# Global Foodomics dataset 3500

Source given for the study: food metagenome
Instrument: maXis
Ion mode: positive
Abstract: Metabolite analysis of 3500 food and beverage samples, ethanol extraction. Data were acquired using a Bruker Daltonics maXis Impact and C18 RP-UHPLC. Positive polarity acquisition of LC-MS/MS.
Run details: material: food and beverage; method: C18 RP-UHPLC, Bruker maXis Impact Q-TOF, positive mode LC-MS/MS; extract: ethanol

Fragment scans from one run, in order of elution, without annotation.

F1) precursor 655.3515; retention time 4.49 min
strong (>30%): 655.3498
medium (5-30%): 652.3464
weak (<5%): 241.0885 383.1862 652.8342 653.3565

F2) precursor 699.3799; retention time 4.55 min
strong (>30%): 699.3762
medium (5-30%): 696.3733 697.3685
weak (<5%): 292.9868 355.0432 622.0249 644.0112 696.8643

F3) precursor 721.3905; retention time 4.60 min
strong (>30%): 721.3904
medium (5-30%): 133.0886 718.3792
weak (<5%): 261.1361 622.0341 718.8815

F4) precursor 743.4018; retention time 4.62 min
strong (>30%): 743.4019
medium (5-30%): 740.4045 740.8958
weak (<5%): 741.3958

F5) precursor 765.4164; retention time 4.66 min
strong (>30%): 765.4219
medium (5-30%): 135.0013 177.1111 762.4094
weak (<5%): 155.0786 762.8956

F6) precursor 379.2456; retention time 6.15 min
strong (>30%): 379.2472
medium (5-30%): 98.9760 311.1507
weak (<5%): 131.0023 293.1435

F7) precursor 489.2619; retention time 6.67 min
strong (>30%): 184.0735
medium (5-30%): 86.0958 93.0699 104.1076 125.0001 135.1147 155.0095 261.2213 311.2558 335.2551 417.2390
weak (<5%): 79.0542 119.0865

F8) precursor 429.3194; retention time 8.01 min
strong (>30%): 429.3172
medium (5-30%): 311.2944 312.2982
weak (<5%): 90.9745

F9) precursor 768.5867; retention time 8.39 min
strong (>30%): 184.0734
medium (5-30%): 146.9818 195.0033 563.5394 671.4936 672.4929 707.4921 709.5153 710.5190 766.5804 768.5840
weak (<5%): 667.4565 751.4432

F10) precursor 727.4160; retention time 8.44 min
strong (>30%): 277.1807 611.4302 612.4337
medium (5-30%): 137.0577 184.0742 193.1240 203.1811 231.1727 249.1831 278.1820 339.2889 351.2181
weak (<5%): 205.1951 213.1629 241.1601 613.4486

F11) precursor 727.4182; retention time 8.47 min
strong (>30%): 277.1810 278.1852 611.4274 612.4356
medium (5-30%): 95.0866 137.0594 137.1343 184.0734 213.1599 231.1761 249.1825 250.1860 335.2565 351.2185 392.2979 609.4462 610.4577 626.5179

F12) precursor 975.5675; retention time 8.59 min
strong (>30%): 353.2659 975.5646
medium (5-30%): 226.9479 354.2617 644.0066

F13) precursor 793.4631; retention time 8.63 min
strong (>30%): 184.0737 605.5497 606.5504
medium (5-30%): 86.0966 95.0846 146.9799 185.0723 352.2802 607.5547 695.4893 696.4781 735.5292
weak (<5%): 107.0862 669.4630

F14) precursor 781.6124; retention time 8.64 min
strong (>30%): 184.0734
medium (5-30%): 86.0967 146.9799 598.5536 599.5656 721.5146 722.5461 723.5058 781.6174
weak (<5%): 137.0605

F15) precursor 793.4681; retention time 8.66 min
strong (>30%): 184.0727 605.5518
medium (5-30%): 85.1007 185.0752 606.5578 607.5533 669.4583 695.4802 776.5201 793.4688
weak (<5%): 95.0895 339.2908 677.4754 696.4862

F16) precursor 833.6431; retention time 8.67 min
strong (>30%): 184.0731
medium (5-30%): 650.5821 653.5600 709.5149 747.4938 766.5829 768.5782 774.5730 775.5735 833.6447
weak (<5%): 651.5248 651.5759 777.5795

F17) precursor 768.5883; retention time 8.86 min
strong (>30%): 184.0736
medium (5-30%): 86.0957 146.9823 195.0034 563.5411 564.5422 585.5235 707.5018 709.5152 710.5124 711.5178 766.5729 768.5846
weak (<5%): 667.4523 708.4967

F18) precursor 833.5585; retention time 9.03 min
strong (>30%): 184.0730
medium (5-30%): 146.9818 185.0763 650.5758 651.5497 651.5860 766.5855 768.5862 769.5872 774.5826 775.5762 776.5884 830.5231 833.5651
weak (<5%): 86.0963 575.5037 709.5023 767.6058

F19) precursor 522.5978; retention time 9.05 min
strong (>30%): 522.5978
medium (5-30%): 121.0604 184.0739 253.1405 520.2697

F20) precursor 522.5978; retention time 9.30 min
strong (>30%): 522.6001
medium (5-30%): 184.0722
weak (<5%): 86.0959 159.1177 270.3107

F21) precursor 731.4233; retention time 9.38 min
strong (>30%): 184.0729 615.4401
medium (5-30%): 120.9652 185.0775 339.2875 593.4540 594.4598 616.4439 633.4279 634.4407 713.4213
weak (<5%): 125.0006 259.2049 591.5691 714.4288

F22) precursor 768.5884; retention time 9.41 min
strong (>30%): 184.0732
medium (5-30%): 146.9820 195.0032 707.4999 709.5168 710.5139 768.5863
weak (<5%): 766.5761

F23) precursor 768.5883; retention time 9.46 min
strong (>30%): 184.0734
medium (5-30%): 146.9808 195.0031 563.5372 707.4989 709.5139 710.5184 768.5850
weak (<5%): 86.0960 185.0781

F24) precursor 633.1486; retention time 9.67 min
strong (>30%): 633.1484
medium (5-30%): 357.0714
weak (<5%): 91.0603 123.0399 184.0712 225.0623 226.9528 281.0503 287.0074 299.0598 301.0591 355.0683 356.0727 358.0667 359.0625 365.1640 631.4799

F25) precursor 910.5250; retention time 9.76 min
strong (>30%): 305.9803 910.5286
medium (5-30%): 283.0196 303.9882 306.9817 908.5231
weak (<5%): 307.9823 649.5103 907.3320 907.3748

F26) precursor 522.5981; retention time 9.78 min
strong (>30%): 522.5969
medium (5-30%): 184.0714
weak (<5%): 123.0404 298.3472

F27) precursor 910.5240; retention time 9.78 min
strong (>30%): 305.9800 910.5234
medium (5-30%): 184.0720 283.0197 303.9887 306.9811
weak (<5%): 649.5059 785.5883 810.6095

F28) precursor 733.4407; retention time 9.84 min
strong (>30%): 184.0734
medium (5-30%): 185.0742 339.2879 596.4788 617.4485 618.4590 619.4570 633.4413 635.4732 636.4670 715.4288 731.4384
weak (<5%): 716.4340

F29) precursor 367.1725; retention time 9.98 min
strong (>30%): 123.0406 184.8875 237.1096 365.1928 367.1750
medium (5-30%): 181.0822 235.1311

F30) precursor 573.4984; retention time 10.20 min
strong (>30%): 573.4948
medium (5-30%): 123.0400 571.4666
weak (<5%): 334.2771 497.2913 571.2996

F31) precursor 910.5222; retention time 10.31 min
strong (>30%): 305.9793 910.5269
medium (5-30%): 283.0185 303.9860 306.9802

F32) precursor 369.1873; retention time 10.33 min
strong (>30%): 101.0578 121.0607 123.0402 129.0525 184.8891 209.0759 225.1047 237.1070 284.2925 324.3230 369.1861

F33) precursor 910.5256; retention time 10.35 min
strong (>30%): 305.9806 910.5226
medium (5-30%): 283.0210 306.9816 307.9887
weak (<5%): 628.2632 908.5294

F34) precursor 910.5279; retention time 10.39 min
strong (>30%): 305.9811 910.5262
medium (5-30%): 283.0180 306.9846 307.9770 605.5469
weak (<5%): 271.1113

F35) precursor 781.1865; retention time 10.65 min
strong (>30%): 781.1844
medium (5-30%): 184.0740 355.0705 357.0689
weak (<5%): 123.0411 146.9814 197.0796 223.0619 281.0522 286.0091 341.0178 356.0688 361.0282 371.1070 373.0981 431.0881 579.5337 779.5223

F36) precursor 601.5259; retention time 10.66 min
strong (>30%): 601.5273
medium (5-30%): 111.0432 121.0615 123.0406 193.0819 557.5062 599.5292
weak (<5%): 194.9943 237.1143 309.1637 599.4373

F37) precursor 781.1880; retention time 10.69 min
strong (>30%): 184.0727 781.1813
medium (5-30%): 146.9795 194.9994 225.0580 355.0634 357.0760 599.5142 601.5070 660.6046 722.4980 779.5025

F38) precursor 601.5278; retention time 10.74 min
strong (>30%): 601.5247
medium (5-30%): 193.0817 209.0811
weak (<5%): 81.0699 123.0404 138.0592 558.5054 599.2917 599.5021

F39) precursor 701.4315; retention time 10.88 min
strong (>30%): 701.4307
medium (5-30%): 603.5314 699.5930
weak (<5%): 81.0716 95.0859 193.0824 223.0913 253.1061 255.1117 265.1056 265.2546 311.1493 356.0710 367.1752 698.4622

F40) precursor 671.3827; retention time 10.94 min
strong (>30%): 671.3845
medium (5-30%): 123.0429 181.0820 195.1014 211.0914 253.1106 669.4142 669.4809
weak (<5%): 209.0792 217.1026 251.0978 669.3219

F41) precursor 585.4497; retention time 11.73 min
strong (>30%): 585.4490
medium (5-30%): 137.0566 529.3839 583.3996
weak (<5%): 121.0621 123.0434 181.0820 253.1073 271.1113 283.1190 293.1725 295.1484 311.1427 329.1613 333.1602 395.1605 582.3829 583.2943

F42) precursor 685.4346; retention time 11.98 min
strong (>30%): 685.4389
medium (5-30%): 123.0424 137.0591 165.0503 181.0826 197.0758 197.1114 209.0776 217.0971 237.1082 253.1024 255.1218 323.1480 325.1548 387.1912 683.3593 683.4305 683.6386

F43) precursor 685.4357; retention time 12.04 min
strong (>30%): 685.4361

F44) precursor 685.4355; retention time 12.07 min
strong (>30%): 685.4354

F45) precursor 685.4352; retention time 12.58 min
strong (>30%): 685.4375
medium (5-30%): 253.1022 683.4365 683.6332
weak (<5%): 123.0385 137.0573 181.0829 195.0973 209.0781 223.0957 235.1303 237.1149 251.1268 307.1502 311.1432 325.1678 683.3475 683.5629

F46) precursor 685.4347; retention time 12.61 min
strong (>30%): 685.4352
medium (5-30%): 123.0402 237.1104 255.1216 325.1582 683.4143
weak (<5%): 150.0615 195.0613 221.1137 683.3162 683.3611 683.5256 683.5806 683.6331

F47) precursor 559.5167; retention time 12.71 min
strong (>30%): 559.5174
medium (5-30%): 123.0429 132.9887 179.0654 181.0846 211.0940 237.1059 251.1272 557.2919 557.4650 557.5065
weak (<5%): 193.0819 195.1058 235.1314 255.1198 295.1138 311.1480 557.4127

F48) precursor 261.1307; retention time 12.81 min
strong (>30%): 261.1300
medium (5-30%): 164.1049 259.1165
weak (<5%): 123.0438 147.0802 161.0948

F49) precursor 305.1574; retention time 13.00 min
strong (>30%): 305.1566
medium (5-30%): 303.1438
weak (<5%): 219.1339

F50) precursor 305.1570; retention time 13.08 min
strong (>30%): 305.1572
medium (5-30%): 303.1412
weak (<5%): 303.3057

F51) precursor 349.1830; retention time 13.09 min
strong (>30%): 349.1833
medium (5-30%): 293.1361 347.1682
weak (<5%): 123.0397 235.0941

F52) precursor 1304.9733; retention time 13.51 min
strong (>30%): 683.9515 701.9627 703.9604 711.9626
medium (5-30%): 622.0368 685.9510 686.9565 702.9661 704.9903 713.9621 1304.9716

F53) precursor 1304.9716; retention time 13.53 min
strong (>30%): 701.9584 703.9641
medium (5-30%): 622.0300 683.9443 685.9496 702.9619 711.9572 712.9591 1304.9722

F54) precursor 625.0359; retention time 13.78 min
strong (>30%): 622.0289
medium (5-30%): 540.0061 623.0323
weak (<5%): 477.9899

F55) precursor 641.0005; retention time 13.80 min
strong (>30%): 602.0186

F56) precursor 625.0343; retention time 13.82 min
strong (>30%): 622.0287
medium (5-30%): 540.0068 623.0317
weak (<5%): 477.9897

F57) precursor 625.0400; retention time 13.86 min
strong (>30%): 622.0289
medium (5-30%): 540.0062 623.0318
weak (<5%): 477.9893

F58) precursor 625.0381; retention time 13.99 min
strong (>30%): 622.0286
medium (5-30%): 540.0065 623.0313
weak (<5%): 477.9897
